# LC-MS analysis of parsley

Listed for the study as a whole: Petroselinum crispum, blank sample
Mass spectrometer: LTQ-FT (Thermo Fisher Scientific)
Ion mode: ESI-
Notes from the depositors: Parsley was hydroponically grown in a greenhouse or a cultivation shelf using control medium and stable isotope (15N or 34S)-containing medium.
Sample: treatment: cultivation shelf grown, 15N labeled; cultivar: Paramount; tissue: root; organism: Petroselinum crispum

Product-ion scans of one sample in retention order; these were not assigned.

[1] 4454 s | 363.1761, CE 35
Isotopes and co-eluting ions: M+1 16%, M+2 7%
<masses>317.2133 329.3403 319.2083 285.2979 303.3532 273.1561 345.1886 331.3479 172.9898 267.2260 121.0244 145.0339 197.1099 275.2093</masses>
<heights>1.00 0.84 0.72 0.39 0.31 0.30 0.26 0.23 0.18 0.17 0.17 0.16 0.14 0.11</heights>

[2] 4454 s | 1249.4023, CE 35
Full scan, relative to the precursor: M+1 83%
<masses>1111.2349 1085.4176 947.4640 991.4576 1084.7590 1083.4318 1125.3997 990.3020 1093.3208 929.4164 921.4015 1205.4666 1204.4302 973.5062</masses>
<heights>1.00 0.66 0.38 0.36 0.18 0.13 0.13 0.10 0.09 0.09 0.07 0.07 0.07 0.06</heights>

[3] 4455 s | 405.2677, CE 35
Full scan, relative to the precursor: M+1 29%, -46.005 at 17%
<masses>359.2189 341.3943 387.3999 361.2181 275.2590 329.3520 361.8800</masses>
<heights>1.00 0.23 0.18 0.07 0.05 0.03 0.02</heights>

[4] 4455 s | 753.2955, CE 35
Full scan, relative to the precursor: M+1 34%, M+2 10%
<masses>511.3479 493.1575 510.2125 259.1201 459.2014 475.1482 477.3657 431.4389 311.8881 594.7554 707.1164</masses>
<heights>1.00 0.25 0.09 0.07 0.06 0.05 0.04 0.04 0.02 0.02 0.02</heights>

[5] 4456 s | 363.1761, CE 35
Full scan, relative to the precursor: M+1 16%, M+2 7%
<masses>318.1917 330.2054 286.2579 274.2913 320.3961 319.7684 173.0219 276.2118 346.2417 329.2305 145.0520 303.2377 275.2561 232.2208</masses>
<heights>1.00 0.87 0.37 0.34 0.32 0.30 0.25 0.24 0.22 0.20 0.17 0.15 0.14 0.13</heights>

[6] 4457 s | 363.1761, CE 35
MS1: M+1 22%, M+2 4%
<masses>330.2460 318.3614 286.3029 320.2651 346.0801 145.0202 259.1762 317.3915 302.2768 258.2756 145.9729 329.3485 262.2723 208.2088</masses>
<heights>1.00 0.60 0.39 0.35 0.32 0.28 0.15 0.12 0.11 0.09 0.09 0.09 0.07 0.07</heights>

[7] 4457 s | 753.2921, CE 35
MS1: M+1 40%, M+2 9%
<masses>511.2785 493.1539 735.2300 259.0902 459.1812 707.0827 709.3978 725.0574 510.1349 347.2514 329.1769 621.7666 341.3675 475.2495</masses>
<heights>1.00 0.31 0.12 0.09 0.09 0.06 0.05 0.04 0.04 0.03 0.03 0.03 0.03 0.03</heights>

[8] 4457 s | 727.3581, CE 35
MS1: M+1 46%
<masses>519.3494 652.0965 642.9891 455.3708 603.4841 683.1719 708.3869 704.1310 563.1578 665.1391 695.0948 657.6310 469.3984 635.0289</masses>
<heights>1.00 0.65 0.60 0.58 0.56 0.56 0.56 0.55 0.53 0.45 0.44 0.39 0.39 0.38</heights>

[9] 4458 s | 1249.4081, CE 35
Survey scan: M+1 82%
<masses>1111.3293 1085.3037 1112.4606 991.3629 1086.3354 947.5017 948.2623 1125.3521 946.8740 1084.5190 1083.4478 992.3173 1217.3435 959.2181</masses>
<heights>1.00 0.94 0.72 0.51 0.42 0.35 0.21 0.20 0.19 0.18 0.16 0.14 0.11 0.10</heights>

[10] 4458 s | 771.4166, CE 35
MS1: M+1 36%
<masses>692.4568 724.2548 422.2786 751.1535 562.3509 463.1364 725.4097 736.1428 513.2800 591.4536 589.3174 369.1880 710.0461 363.2950</masses>
<heights>1.00 0.92 0.90 0.79 0.76 0.74 0.62 0.59 0.44 0.43 0.43 0.39 0.32 0.31</heights>

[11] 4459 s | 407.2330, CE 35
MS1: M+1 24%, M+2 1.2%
<masses>331.2597 363.4127 319.2741 287.3141 389.4493 303.3195 261.3257 193.1599 375.3705 289.3169 271.3245 345.2589 313.3448 347.3482</masses>
<heights>1.00 0.63 0.37 0.31 0.27 0.15 0.15 0.09 0.07 0.07 0.06 0.05 0.05 0.05</heights>

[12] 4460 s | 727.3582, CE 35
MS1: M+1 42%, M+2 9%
<masses>681.3719 451.3343 712.5722 693.4750 561.6058 575.0663 469.1803 683.5987 533.3427 648.4670 695.0781 559.1530 642.3200 468.1361</masses>
<heights>1.00 0.66 0.62 0.52 0.46 0.42 0.41 0.40 0.39 0.36 0.33 0.30 0.29 0.27</heights>
